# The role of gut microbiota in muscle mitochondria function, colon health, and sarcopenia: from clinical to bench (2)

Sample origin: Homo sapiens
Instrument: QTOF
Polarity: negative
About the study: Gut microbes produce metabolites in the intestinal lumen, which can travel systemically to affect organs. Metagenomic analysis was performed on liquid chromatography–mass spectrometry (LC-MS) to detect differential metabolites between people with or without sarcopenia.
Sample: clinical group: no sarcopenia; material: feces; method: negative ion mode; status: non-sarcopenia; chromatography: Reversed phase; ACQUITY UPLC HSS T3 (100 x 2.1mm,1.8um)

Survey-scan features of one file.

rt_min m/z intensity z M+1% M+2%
5.93 149.060 3.3e2 - - -
5.93 218.876 3.2e2 - - -
5.93 397.168 3.2e2 - - -
5.94 363.941 3.3e2 - - -
5.94 197.930 2.8e2 - - -
5.95 143.991 3.8e2 - - -
5.95 313.995 3.1e2 - - -
5.96 487.305 4.2e2 - - -
5.97 323.183 2.9e2 - - -
5.98 377.200 3.5e2 - - -
5.98 257.082 5.8e2 - - -
5.98 179.841 4.4e2 - - -
5.98 255.159 4.1e2 - - -
5.98 311.997 3.6e2 - - -
5.99 393.276 3.9e2 - - -
5.99 261.813 2.7e2 - - -
6.01 188.137 7.4e2 - - -
6.01 464.300 5.7e2 - - -
6.01 193.815 5.2e2 - - -
6.01 253.827 4.4e2 - - -
6.01 254.948 3.7e2 - - -
6.01 473.325 3.3e2 - - -
6.02 569.312 6.9e2 - - -
6.03 245.082 7.3e2 - - -
6.03 567.298 4.6e2 - - -
6.03 158.847 3.0e2 - - -
6.03 485.220 4.8e2 - - -
6.03 143.991 3.7e2 - - -
6.04 343.211 1.1e3 - - -
6.05 330.086 1.0e3 - - -
6.05 391.981 1.0e3 - - -
6.05 356.006 9.9e2 - - -
6.05 389.985 9.4e2 - - -
6.05 314.117 5.5e2 - - -
6.05 393.979 2.9e2 - - -
6.06 119.037 2.4e2 - - -
6.07 618.063 8.7e2 - - -
6.07 117.020 5.6e2 - - -
6.07 397.167 2.9e2 - - -
6.08 495.204 8.3e2 - - -
6.08 620.061 8.0e2 - - -
6.08 571.215 6.3e2 - - -
6.08 542.198 4.3e2 - - -
6.08 331.139 3.9e2 - - -
6.08 315.126 3.7e2 - - -
6.08 377.199 3.6e2 - - -
6.08 522.231 1.2e3 1 31 -
6.08 555.188 4.5e2 - - -
6.08 241.793 3.1e2 - - -
6.09 405.263 6.5e2 - - -
6.09 119.947 4.7e2 - - -
6.09 441.241 3.6e2 - - -
6.10 471.286 4.6e2 - - -
6.10 218.877 3.3e2 - - -
6.10 389.160 3.3e2 - - -
6.11 487.232 9.2e2 1 41 -
6.11 495.332 8.9e2 - - -
6.11 371.149 6.0e2 - - -
6.11 550.224 4.4e2 - - -
6.11 305.175 4.2e2 - - -
6.11 566.189 3.3e2 - - -
6.11 341.195 3.1e2 - - -
6.13 125.874 2.8e2 - - -
6.13 499.915 2.5e2 - - -
6.13 443.255 5.7e2 - - -
6.13 455.264 2.7e2 - - -
6.14 393.276 3.8e2 - - -
6.14 377.199 3.6e2 - - -
6.15 514.264 5.3e2 - - -
6.15 179.841 4.7e2 - - -
6.15 254.949 2.9e2 - - -
6.16 363.942 3.7e2 - - -
6.16 197.930 3.0e2 - - -
6.17 503.336 8.3e2 - - -
6.17 373.167 3.3e2 - - -
6.18 367.224 4.3e2 - - -
6.18 520.908 4.2e2 - - -
6.18 243.160 3.9e2 - - -
6.19 315.127 4.9e2 - - -
6.19 145.864 2.8e2 - - -
6.20 110.984 3.3e2 - - -
6.21 597.229 7.5e2 - - -
6.21 472.243 3.8e2 - - -
6.21 136.891 3.6e2 - - -
6.21 441.284 3.4e2 - - -
6.21 583.293 2.8e2 - - -
6.21 327.218 2.4e2 - - -
6.22 680.064 1.1e3 - - -
6.22 573.185 7.9e2 - - -
6.22 635.175 6.9e2 - - -
6.22 615.152 6.7e2 - - -
6.22 394.243 5.6e2 - - -
6.22 411.217 4.7e2 - - -
6.22 640.090 3.7e2 - - -
6.23 393.267 8.1e2 - - -
6.23 249.015 7.5e2 - - -
6.23 393.193 3.3e2 - - -
6.23 590.304 2.4e2 - - -
6.24 983.990 3.9e2 - - -
6.25 316.134 5.4e2 - - -
6.27 507.881 1.2e3 1 27 -
6.27 299.185 8.6e2 - - -
6.27 299.017 6.0e2 - - -
6.27 471.904 5.7e2 - - -
6.27 103.977 3.1e2 - - -
6.27 143.991 2.6e2 - - -
6.28 553.174 3.8e2 - - -
6.28 455.206 1.1e3 - - -
6.29 470.909 6.2e2 - - -
6.29 327.014 3.9e2 - - -
6.29 271.191 2.5e2 - - -
6.30 341.029 9.9e2 - - -
6.30 283.025 2.9e2 - - -
6.31 300.026 5.4e2 - - -
6.31 257.175 4.2e2 - - -
6.31 215.165 3.6e2 - - -
6.31 411.236 3.4e2 - - -
6.31 110.984 3.1e2 - - -
6.32 141.128 8.6e2 - - -
6.32 371.116 8.3e2 - - -
6.32 329.232 4.2e2 - - -
6.33 981.014 3.4e2 - - -
6.34 589.301 7.6e2 - - -
6.34 197.930 3.9e2 - - -
6.34 499.916 2.9e2 - - -
6.35 114.934 3.0e2 - - -
6.36 364.938 2.7e2 - - -
6.37 397.167 7.1e2 - - -
6.37 388.029 4.4e2 - - -
6.37 415.142 3.9e2 - - -
6.37 415.214 3.4e2 - - -
6.38 553.318 1.1e3 1 33 -
6.38 391.178 1.0e3 - - -
6.39 449.254 5.1e2 - - -
6.39 768.863 2.8e2 - - -
6.39 177.845 2.6e2 - - -
6.40 241.144 6.2e2 - - -
6.40 81.954 4.7e2 - - -
6.40 377.195 3.4e2 - - -
6.40 255.160 3.1e2 - - -
6.41 327.217 7.7e2 - - -
6.41 373.168 6.4e2 - - -
6.41 591.315 4.5e2 - - -
6.42 590.304 3.8e2 - - -
6.42 166.866 3.2e2 - - -
6.42 218.006 3.1e2 - - -
6.43 587.285 9.1e2 1 45 -
6.43 501.320 5.7e2 - - -
6.43 211.000 3.7e2 - - -
6.43 171.102 2.7e2 - - -
6.45 317.150 5.1e2 - - -
6.45 371.149 3.4e2 - - -
6.46 409.173 5.7e2 - - -
6.46 256.822 4.6e2 - - -
6.47 441.284 3.9e2 - - -
6.47 487.340 3.4e2 - - -
6.49 509.347 3.1e2 - - -
6.50 517.315 9.5e2 - - -
6.50 329.233 8.3e2 - - -
6.50 407.279 6.1e2 - - -
6.50 809.392 3.7e2 - - -
6.51 217.850 3.7e2 - - -
6.51 981.015 2.9e2 - - -
6.51 257.175 2.9e2 - - -
6.52 258.819 3.6e2 - - -
6.52 145.865 2.9e2 - - -
6.52 551.303 1.1e3 - - -
6.52 567.297 6.0e2 - - -
6.52 224.826 4.1e2 - - -
6.52 182.930 2.8e2 - - -
6.53 119.947 4.8e2 - - -
6.54 343.212 4.8e2 - - -
6.55 195.933 9.3e2 - - -
6.55 291.160 6.3e2 - - -
6.55 565.282 4.8e2 - - -
6.55 166.865 3.9e2 - - -
6.56 552.308 4.2e2 - - -
6.57 315.180 8.3e2 - - -
6.57 327.217 7.0e2 - - -
6.57 203.832 4.4e2 - - -
6.57 253.827 3.3e2 - - -
6.58 197.118 4.3e2 - - -
6.61 220.846 4.0e2 - - -
6.62 321.206 5.7e2 - - -
6.62 326.013 3.6e2 - - -
6.62 457.282 9.9e2 - - -
6.62 421.306 5.7e2 - - -
6.64 514.264 7.9e2 - - -
6.64 487.242 5.1e2 - - -
6.64 515.266 5.0e2 - - -
6.64 449.289 3.2e2 - - -
6.66 283.152 3.2e2 - - -
6.66 399.184 3.2e2 - - -
6.67 201.022 9.3e2 - - -
6.67 143.991 4.0e2 - - -
6.67 197.930 2.9e2 - - -
6.67 431.170 1.3e3 1 22 -
6.67 407.125 1.0e3 - - -
6.67 202.153 8.6e2 - - -
6.67 405.263 7.9e2 - - -
